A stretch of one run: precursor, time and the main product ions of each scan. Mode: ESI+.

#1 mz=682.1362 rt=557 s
strong (>30%): 89.065 99.086 115.081 117.096 133.091 157.127 175.137 177.117 233.179 405.253 419.266 435.259 461.291 477.304 505.332 535.347 593.391 637.411 651.428 678.781 679.114 679.446

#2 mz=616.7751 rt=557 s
strong (>30%): 117.097 389.253 447.293 505.336 563.378 614.734 615.070
medium (5-30%): 133.090 175.137 177.118 233.178 305.160 313.201 331.212 363.203 396.248 421.242 425.264 454.285 506.341 537.326 595.368

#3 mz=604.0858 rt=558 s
strong (>30%): 99.086 117.097 133.091 175.138 313.201 331.211 377.216 389.254 435.256 447.296 461.294 493.303 505.336 551.342 563.379
medium (5-30%): 115.080 151.091 319.176 371.244 432.276 448.300 490.312

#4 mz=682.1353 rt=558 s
strong (>30%): 89.066 99.086 115.081 117.096 133.091 157.128 175.137 177.117 389.251 433.275 447.294 477.308 505.334 563.375 678.780 679.114 679.455
medium (5-30%): 87.050 233.180 419.265 623.402 667.424

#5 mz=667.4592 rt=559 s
strong (>30%): 87.051 99.087 115.081 117.097 133.091 157.128 175.138 177.118 233.179 405.248 449.275 505.334 579.374 651.431 664.106 664.444 664.773
medium (5-30%): 89.065 419.263 435.258 521.333 637.416

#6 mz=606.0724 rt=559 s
strong (>30%): 606.072
medium (5-30%): 117.097 133.091 175.138 313.203 319.176 331.213 371.243 377.218 389.255 403.251 432.274 435.258 447.295 461.293 490.315 505.335 519.337 551.340 563.378
weak (<5%): 99.086 603.409

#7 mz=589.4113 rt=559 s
strong (>30%): 117.096 133.092 175.137 313.201 331.213 333.192 371.245 389.255 391.235 439.281 447.295 449.275 505.338 563.379 565.365
medium (5-30%): 89.066 157.127 233.179 410.262 433.282 468.304 587.882

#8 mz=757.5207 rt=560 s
strong (>30%): 757.522
medium (5-30%): 117.097 175.137 389.253 447.296 505.337 563.378 621.420 679.462
weak (<5%): 99.086 157.109 157.126 186.129 233.178 313.201 331.214 448.299 506.341 564.382 622.421 680.465 737.503

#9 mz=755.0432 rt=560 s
strong (>30%): 117.096 157.126 175.138 186.129 233.179 389.254 447.295 505.336 563.379 621.421 679.460 737.503
medium (5-30%): 99.086 115.080 157.110 313.201 331.213 448.297 506.336 564.382 622.424 680.466

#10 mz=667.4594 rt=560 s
strong (>30%): 87.051 89.067 99.087 115.081 117.096 133.091 157.128 175.138 177.118 233.181 389.252 391.230 405.246 419.263 433.279 447.292 505.333 563.373 621.415 653.410 664.101 664.439

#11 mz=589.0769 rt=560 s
strong (>30%): 117.097 175.139 389.253 391.233 447.295 449.277 505.337 563.378 565.362
medium (5-30%): 89.066 177.118 233.178 313.203 331.213 333.191 371.241 409.268 410.262 433.279 468.302 506.338 507.316

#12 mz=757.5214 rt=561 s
strong (>30%): 757.521
medium (5-30%): 117.096 389.253 447.295 505.336 563.378 621.420
weak (<5%): 99.086 157.109 157.127 175.138 186.129 215.150 233.180 313.202 331.212 448.298 506.339 564.381 622.424 679.461 737.502

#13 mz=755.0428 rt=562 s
strong (>30%): 117.096 157.109 157.126 175.137 186.128 233.179 331.212 389.253 447.296 505.337 563.378 621.419 679.461 737.502
medium (5-30%): 99.086 115.081 313.202 448.298 506.340 564.381 622.425 680.466

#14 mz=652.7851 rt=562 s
strong (>30%): 89.066 115.081 117.097 133.091 157.127 175.138 177.117 233.179 389.251 419.267 433.281 447.293 449.276 505.334 535.347 563.375 579.371 593.385 609.386 621.417 649.428 649.767

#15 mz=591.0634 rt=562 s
strong (>30%): 591.063
medium (5-30%): 117.096 389.253 447.297 505.335 563.377
weak (<5%): 133.090 175.137 186.129 313.200 331.212 371.244 391.233 410.263 439.282 449.276 497.326 506.334 507.319 565.353 588.385 588.889

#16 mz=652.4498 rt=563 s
strong (>30%): 87.050 89.067 99.085 115.081 117.096 133.091 157.128 175.137 177.116 233.180 349.186 389.251 447.292 505.334 563.376 621.416 639.395 649.091 649.428 649.765
medium (5-30%): 491.324 549.362

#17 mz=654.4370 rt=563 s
strong (>30%): 654.437
medium (5-30%): 117.097 389.251 447.292 505.334 563.375
weak (<5%): 99.086 133.091 144.083 157.127 175.138 177.117 331.209 349.188 476.295 477.307 506.335 581.353 607.404 621.416 639.395 651.423

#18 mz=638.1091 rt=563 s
strong (>30%): 87.050 117.096 133.091 157.127 175.138 233.179 389.254 405.249 419.264 447.295 463.291 505.336 535.343 563.377 593.390 621.419 634.752 635.089 635.417 635.663 635.912 636.164

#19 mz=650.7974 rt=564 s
strong (>30%): 99.087 115.080 117.096 133.092 175.137 177.117 233.178 331.212 349.186 389.252 407.225 418.258 433.281 447.292 476.298 505.334 563.375 581.351 621.419 639.392 648.758 649.091

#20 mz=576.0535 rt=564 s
strong (>30%): 576.053
medium (5-30%): 389.255 447.294 505.336
weak (<5%): 117.096 133.093 157.110 157.127 175.138 233.179 331.211 347.207 371.245 388.249 405.248 417.267 446.285 463.291 475.310 504.328 521.333 563.373

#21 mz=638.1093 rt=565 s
strong (>30%): 87.050 99.086 115.081 117.097 133.092 157.128 175.137 233.180 305.159 389.252 433.280 447.295 505.339 563.376 595.368 621.419 634.752 635.087 635.413 635.663 635.914 636.165

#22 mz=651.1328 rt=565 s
strong (>30%): 117.097 175.138 389.249 447.292 505.333 563.375 621.418 648.758 649.090 649.427
medium (5-30%): 133.091 157.126 233.180 313.200 331.209 349.186 407.228 418.256 465.269 523.310 581.351 639.394

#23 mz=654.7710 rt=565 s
strong (>30%): 654.771
medium (5-30%): 117.097 133.091 175.138 313.203 331.210 349.187 389.249 407.227 418.257 447.292 448.296 476.300 505.332 563.375 581.354 621.420 639.395
weak (<5%): 233.180 371.245 523.311 534.343

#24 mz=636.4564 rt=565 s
strong (>30%): 87.050 99.087 117.096 133.091 157.127 175.138 313.202 363.200 389.254 421.243 447.294 505.337 563.379 595.369 621.421 634.078 634.416 634.753
medium (5-30%): 233.178 331.212 454.285 537.327

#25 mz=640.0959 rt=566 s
strong (>30%): 640.096
medium (5-30%): 117.096 175.138 305.160 313.202 389.254 425.266 447.296 483.307 505.335 563.380 621.422
weak (<5%): 133.092 157.125 363.200 367.224 421.244 454.285 512.328 537.326 564.382 595.368

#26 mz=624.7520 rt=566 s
strong (>30%): 624.750
medium (5-30%): 117.097 389.254 447.293 505.334 621.421
weak (<5%): 133.091 157.127 175.138 233.179 313.201 375.238 377.217 433.280 435.259 461.294 490.317 491.320 549.360 563.380 609.382 622.034

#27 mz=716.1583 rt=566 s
strong (>30%): 89.066 99.087 117.096 133.091 157.128 175.138 177.117 233.178 405.248 712.465 712.805 713.139 713.468
medium (5-30%): 87.050 115.081 144.082 396.243 419.261 447.290 651.433 695.456 709.468

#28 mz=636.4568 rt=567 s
strong (>30%): 117.096 175.138 233.178 313.202 389.252 447.294 483.305 505.336 563.379 595.367 621.419 634.082 634.417 634.751
medium (5-30%): 99.087 133.091 331.214 363.202 421.241 425.266 479.287 537.326

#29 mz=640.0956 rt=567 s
strong (>30%): 640.096
medium (5-30%): 117.096 175.137 313.201 363.202 389.254 396.244 425.266 447.296 454.286 483.306 505.338 563.378 621.419
weak (<5%): 133.091 233.180 305.161 371.243 421.241 512.327 537.329 595.367

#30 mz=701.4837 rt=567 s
strong (>30%): 117.096 133.091 175.137 698.455 698.954 699.455
medium (5-30%): 87.050 89.065 99.086 157.127 177.116 233.179 419.265 579.373 623.398 651.431 653.411 681.440 695.455 698.128 698.794 699.960

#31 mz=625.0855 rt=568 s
strong (>30%): 625.085
medium (5-30%): 117.096 389.253 447.295 505.336 563.377 621.417
weak (<5%): 99.086 133.092 175.138 313.203 319.176 331.213 377.218 403.253 432.273 433.279 435.260 461.293 490.314 551.340 609.385

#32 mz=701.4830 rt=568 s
strong (>30%): 99.086 117.096 133.092 175.137 177.118 698.454 698.955 699.455
medium (5-30%): 87.051 89.066 115.082 157.128 233.180 419.264 447.291 477.305 593.389 637.413 651.431 667.425 695.457 698.127

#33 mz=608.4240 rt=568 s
strong (>30%): 115.081 117.096 175.138 233.179 313.202 389.253 391.235 419.265 433.279 439.281 447.295 449.273 491.319 505.335 507.319 521.326 563.379 565.358 605.402 605.738
medium (5-30%): 133.091 157.127

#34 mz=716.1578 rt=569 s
strong (>30%): 89.066 99.087 117.097 133.091 157.126 175.138 177.117 233.178 389.253 447.295 505.336 563.376 621.421 712.467 712.801 713.136 713.431 713.468
medium (5-30%): 115.081 491.316 607.399 679.463

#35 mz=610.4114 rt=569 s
strong (>30%): 610.410
medium (5-30%): 117.096 389.254 447.294 505.338 563.378
weak (<5%): 99.086 133.090 175.137 233.180 313.202 331.212 333.192 371.243 391.231 410.259 433.281 438.287 449.272 497.323 507.317 565.357

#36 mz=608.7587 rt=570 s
strong (>30%): 117.097 133.091 175.137 389.255 391.232 439.281 447.297 449.275 505.338 507.317 563.378 565.359
medium (5-30%): 99.086 157.126 313.203 331.211 333.190 371.243 381.242 448.299 468.302 605.400

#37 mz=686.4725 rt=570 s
strong (>30%): 89.066 99.086 117.096 133.091 157.127 175.137 177.117 233.178 419.264 463.291 477.306 521.331 593.390 637.414 651.431 681.445 683.452 683.786 684.120
medium (5-30%): 447.292 563.377 621.414

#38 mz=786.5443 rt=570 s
strong (>30%): 786.543
medium (5-30%): 117.097 175.138 389.254 447.296 505.337 563.379 621.420 679.461
weak (<5%): 157.109 157.127 186.129 215.150 233.179 313.203 331.214 448.299 506.339 564.382 622.424 680.463 737.505

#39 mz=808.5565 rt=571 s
strong (>30%): 808.556
medium (5-30%): 117.096
weak (<5%): 99.086 157.110 157.128 175.138 186.129 233.179 375.237 389.255 433.281 447.295 491.321 505.335 549.363 563.378 607.404 621.422 665.447 679.463 723.486 781.530

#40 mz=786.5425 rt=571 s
strong (>30%): 786.543
medium (5-30%): 117.097 389.254 447.296 505.338 563.379 621.420 679.462
weak (<5%): 157.109 157.127 175.138 186.129 215.151 233.179 313.203 331.213 448.300 506.341 564.381 622.423 680.466 737.504

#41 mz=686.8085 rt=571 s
strong (>30%): 87.051 99.086 115.081 117.097 133.091 157.127 175.138 177.118 233.178 389.250 393.211 447.295 505.337 563.378 621.418 683.445 683.788
medium (5-30%): 89.066 433.278 607.404 679.465 683.116

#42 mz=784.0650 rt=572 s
strong (>30%): 117.097 157.110 157.127 175.138 186.129 233.179 389.254 447.296 505.337 563.378 621.421 679.463 737.505 780.849 781.185 781.519 781.852
medium (5-30%): 331.212 448.299 506.341 564.381 622.424

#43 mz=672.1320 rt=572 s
strong (>30%): 87.051 99.087 115.081 117.096 133.091 157.127 175.138 177.117 233.180 389.253 447.295 463.289 477.302 505.337 668.776 669.113 669.441
medium (5-30%): 89.066 563.379 593.390 609.386 637.418

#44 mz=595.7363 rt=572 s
strong (>30%): 595.735
medium (5-30%): 389.254 447.296 505.337 563.378
weak (<5%): 117.096 175.138 233.178 313.203 331.213 347.207 371.243 388.248 405.249 417.269 446.289 463.290 475.311 506.340 521.332 564.384 579.375

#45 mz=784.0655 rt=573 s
strong (>30%): 117.097 157.109 157.127 175.138 186.129 233.179 389.254 447.296 505.337 563.378 621.421 679.462 737.503 780.849 781.185 781.519 781.854
medium (5-30%): 448.300 506.341 564.382 622.423 680.466

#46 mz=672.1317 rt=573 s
strong (>30%): 87.050 99.087 115.081 117.096 133.091 157.127 175.138 177.117 233.180 349.187 389.252 419.266 433.280 447.292 505.334 563.373 621.417 639.398 668.777 669.111 669.440
medium (5-30%): 665.446

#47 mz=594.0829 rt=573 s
strong (>30%): 117.096 175.138 313.203 389.253 405.248 417.269 446.287 447.295 463.293 505.337 521.331 563.378 579.372 591.388
medium (5-30%): 133.092 371.244 388.245 390.259 475.310 504.328 506.341 591.641

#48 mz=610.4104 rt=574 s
strong (>30%): 610.411
medium (5-30%): 117.097 389.255 447.294 505.337 563.378
weak (<5%): 175.138 233.179 313.202 331.211 371.244 381.240 390.258 391.234 410.262 439.284 449.277 468.305 506.340 507.315 564.383 565.358

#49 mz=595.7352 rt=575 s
strong (>30%): 595.735
medium (5-30%): 389.255 447.296 505.338 563.377
weak (<5%): 117.097 175.138 313.203 331.212 347.207 371.248 380.250 388.246 405.250 409.270 417.267 446.288 448.300 463.291 475.306 521.331 579.376

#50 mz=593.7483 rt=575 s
strong (>30%): 117.097 175.139 313.204 331.212 347.207 388.248 389.256 405.250 446.287 447.294 463.292 505.335 521.333 563.378 579.375 591.386
medium (5-30%): 359.228 371.246 417.270 445.279 448.300 590.392

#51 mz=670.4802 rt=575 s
strong (>30%): 117.097 175.137 389.253 447.291 505.333 563.374 621.418 668.105 668.440 668.775
medium (5-30%): 115.081 133.090 157.127 233.180 331.210 349.186 407.227 418.257 476.299 523.312 581.351 639.396

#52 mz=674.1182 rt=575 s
strong (>30%): 674.119
medium (5-30%): 117.096 133.092 175.138 349.187 389.250 418.258 447.291 476.301 505.333 563.373 621.417 639.395
weak (<5%): 99.087 115.082 313.203 331.208 407.228 506.336 534.339 581.351 622.423

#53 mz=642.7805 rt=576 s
strong (>30%): 89.066 99.087 115.081 117.096 133.092 157.127 175.137 389.254 419.263 433.280 435.258 447.295 463.292 477.308 491.319 505.338 563.379 593.388 609.384 621.420 639.421 639.760

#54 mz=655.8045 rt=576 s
strong (>30%): 115.081 117.097 133.091 157.127 175.138 363.201 389.253 425.264 447.295 505.338 563.378 595.368 621.419 653.426 653.765 654.098
medium (5-30%): 305.162 313.202 421.242 454.288 479.285 483.307

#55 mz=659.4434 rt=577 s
strong (>30%): 659.443
medium (5-30%): 117.096 175.138 389.256 447.296 454.285 505.336 512.328 563.378 621.420 653.409
weak (<5%): 99.086 133.091 313.202 331.212 363.202 371.244 396.244 421.242 425.266 483.306 595.367

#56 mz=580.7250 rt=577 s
strong (>30%): 580.724
medium (5-30%): 389.253
weak (<5%): 115.081 117.096 175.137 313.202 331.212 361.224 371.243 395.257 419.266 424.278 438.289 447.296 448.295 453.297 467.311 477.304 505.340 506.344 535.349 563.378

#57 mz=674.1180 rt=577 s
strong (>30%): 674.118
medium (5-30%): 117.097 133.091 175.137 313.202 331.209 349.186 389.251 407.226 418.257 447.291 448.297 476.300 505.333 563.375 564.378 621.418 639.394
weak (<5%): 99.087 157.127 233.178 371.242

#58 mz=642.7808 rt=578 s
strong (>30%): 99.086 117.096 133.091 157.127 175.138 331.212 377.217 389.254 433.279 435.259 447.296 461.292 493.299 505.337 551.342 563.378 609.383 621.421 639.423
medium (5-30%): 233.179 432.272 549.360

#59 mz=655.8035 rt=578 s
strong (>30%): 117.096 389.254 447.295 505.337 563.379 621.419 653.427 653.764 654.099
medium (5-30%): 133.092 157.127 175.138 233.179 313.202 363.203 396.245 421.243 425.266 454.287 512.328 537.327 595.369

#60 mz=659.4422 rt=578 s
strong (>30%): 659.443
medium (5-30%): 117.096 175.137 363.202 389.253 425.263 447.295 454.286 483.306 505.337 512.329 563.377 621.420 653.410
weak (<5%): 133.091 313.202 380.252 396.246 409.270 421.245 448.297 595.368

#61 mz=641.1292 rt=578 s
strong (>30%): 117.096 133.091 157.127 175.137 233.179 377.216 389.254 403.251 432.274 435.259 447.295 461.296 490.313 493.300 505.336 551.342 563.378 609.386 621.420 638.755 639.090 639.421

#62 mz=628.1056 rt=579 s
strong (>30%): 99.086 117.097 133.091 157.127 175.138 233.179 389.254 391.233 419.263 433.279 439.282 447.293 449.273 468.299 477.307 505.335 507.316 563.377 565.358 621.419 623.403 625.084

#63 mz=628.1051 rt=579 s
strong (>30%): 99.086 117.097 157.127 175.138 233.179 313.203 331.211 371.245 389.254 391.234 410.260 433.280 439.281 447.294 449.274 468.301 505.337 507.317 563.378 565.358 621.421 623.400

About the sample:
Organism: Mus musculus
MS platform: impact
Preparation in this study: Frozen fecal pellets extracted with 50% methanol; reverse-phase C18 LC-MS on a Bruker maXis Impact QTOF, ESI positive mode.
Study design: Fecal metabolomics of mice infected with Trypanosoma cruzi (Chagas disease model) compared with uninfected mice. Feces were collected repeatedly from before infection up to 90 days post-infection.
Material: feces
Latitude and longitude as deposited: 32.84 N, 117.26 W
Time: day 17 post-infection
Extract: 50% methanol
Method: LC-MS C18 positive ESI, maXis Impact
Treatment: Trypanosoma cruzi infection (CL+Luc)
Infection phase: post
Health: Chagas disease (infected)
Keywords: Chagas, fecal, Trypanosoma cruzi
